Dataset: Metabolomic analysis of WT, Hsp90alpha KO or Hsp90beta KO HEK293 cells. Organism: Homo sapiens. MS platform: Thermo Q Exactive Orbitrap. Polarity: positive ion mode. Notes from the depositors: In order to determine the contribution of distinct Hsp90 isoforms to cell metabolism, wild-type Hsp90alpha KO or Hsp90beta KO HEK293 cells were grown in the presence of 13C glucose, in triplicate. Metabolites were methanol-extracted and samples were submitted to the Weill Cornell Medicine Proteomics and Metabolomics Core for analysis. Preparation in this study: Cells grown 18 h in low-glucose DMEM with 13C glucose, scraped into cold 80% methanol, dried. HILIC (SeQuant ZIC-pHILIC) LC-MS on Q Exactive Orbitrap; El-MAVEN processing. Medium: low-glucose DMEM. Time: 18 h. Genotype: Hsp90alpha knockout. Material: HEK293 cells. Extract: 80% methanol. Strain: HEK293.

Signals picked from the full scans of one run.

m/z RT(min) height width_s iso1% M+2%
260.074 10.81 8.8e5 7 9 -
220.082 10.81 5.6e5 12 - -
262.050 10.83 3.7e6 7 3 -
206.055 10.83 3.0e6 25 - -
244.112 10.83 2.9e6 8 3 -
238.092 10.83 2.5e6 7 8 -
226.101 10.83 5.5e5 8 - -
847.181 10.83 5.0e5 8 38 -
389.121 10.87 1.8e6 6 8 -
353.123 10.87 1.5e6 9 9 -
395.160 10.89 5.6e5 19 - -
536.152 10.89 4.8e5 13 - -
348.070 10.91 2.9e6 18 - -
531.136 10.91 2.8e6 14 23 11
427.106 10.91 8.2e5 8 11 -
102.128 10.93 4.4e6 8 - -
184.056 10.93 7.4e5 21 - -
367.139 10.95 2.2e8 15 11 2
733.271 10.95 8.4e5 9 - -
641.737 10.95 7.4e5 7 40 -
353.087 10.95 5.2e5 17 - -
550.205 10.97 8.8e6 9 16 3
184.082 10.97 5.3e6 19 - -
185.070 10.97 2.6e6 21 - -
184.084 10.97 2.0e6 19 - -
184.059 10.97 1.1e6 16 - -
184.089 10.97 8.0e5 22 - -
125.000 10.99 1.7e6 15 - -
367.120 10.99 1.3e6 14 - -
98.984 10.99 6.4e5 12 - -
166.026 10.99 6.3e5 26 - -
268.102 10.99 4.7e5 21 - -
184.073 11.01 7.2e8 22 6 1
83.060 11.01 2.8e6 21 - -
118.086 11.01 9.4e5 22 - -
156.042 11.03 3.4e6 6 3 -
274.122 11.03 6.1e5 20 - -
184.080 11.04 4.0e6 18 - -
130.159 11.04 2.6e6 48 - -
184.062 11.04 2.1e6 15 - -
184.087 11.04 1.2e6 20 - -
98.984 11.04 5.6e5 8 - -
367.108 11.04 5.1e5 19 - -
339.108 11.08 5.3e6 14 10 -
156.042 11.08 3.9e6 12 3 -
428.179 11.08 1.0e6 12 20 -
674.222 11.08 5.0e5 9 - -
308.091 11.14 8.0e7 18 10 4
245.113 11.14 6.1e5 15 - -
491.156 11.16 7.3e6 16 18 3
798.239 11.16 6.6e5 11 36 -
132.056 11.16 6.3e5 5 - -
151.070 11.16 5.1e5 5 - -
131.053 11.18 6.7e5 4 - -
179.048 11.18 6.6e5 19 - -
102.055 11.20 2.3e6 5 - -
615.174 11.22 2.2e6 14 25 15
149.057 11.22 9.4e5 5 17 -
513.139 11.24 1.0e6 11 18 -
153.077 11.24 5.3e5 5 - -
102.128 11.26 4.9e6 18 - -
84.044 11.26 4.4e6 6 9 -
83.060 11.26 2.3e6 8 - -
173.083 11.26 5.3e5 15 - -
125.071 11.28 7.5e5 449 - -
148.070 11.28 6.4e5 9 - -
102.055 11.30 5.3e6 12 8 11
74.096 11.30 7.0e5 57 - -
148.060 11.32 3.9e8 13 8 13
130.050 11.32 6.3e7 14 6 10
151.070 11.32 5.5e6 4 8 -
102.128 11.32 5.4e6 34 - -
84.044 11.32 4.9e6 8 8 11
171.076 11.32 4.6e6 15 12 -
152.074 11.32 3.0e6 13 - -
149.058 11.32 1.6e6 11 - -
81.045 11.32 1.0e6 39 - -
131.034 11.32 8.0e5 13 - -
601.178 11.32 6.7e5 15 - -
441.147 11.34 1.8e6 13 11 12
262.050 11.34 1.7e6 22 - -
435.127 11.34 1.5e6 13 14 14
477.160 11.34 8.6e5 15 17 -
231.097 11.34 8.3e5 16 11 -
471.140 11.34 6.5e5 15 23 -
595.158 11.34 5.3e5 16 28 -
294.094 11.36 4.5e6 14 2 5
288.074 11.36 3.6e6 13 9 5
295.113 11.36 4.6e5 16 - -
162.076 11.38 1.6e6 6 - -
118.086 11.38 8.2e5 7 6 -
162.076 11.46 2.0e6 11 6 -
316.076 11.46 4.9e5 14 - -
137.055 11.46 4.7e5 5 - -
132.077 11.49 9.0e6 5 4 -
147.076 11.49 5.8e6 27 - -
156.077 11.49 4.9e6 40 6 -
126.022 11.49 4.7e6 5 - -
212.095 11.49 2.4e6 29 6 5
330.072 11.49 2.3e6 27 13 -
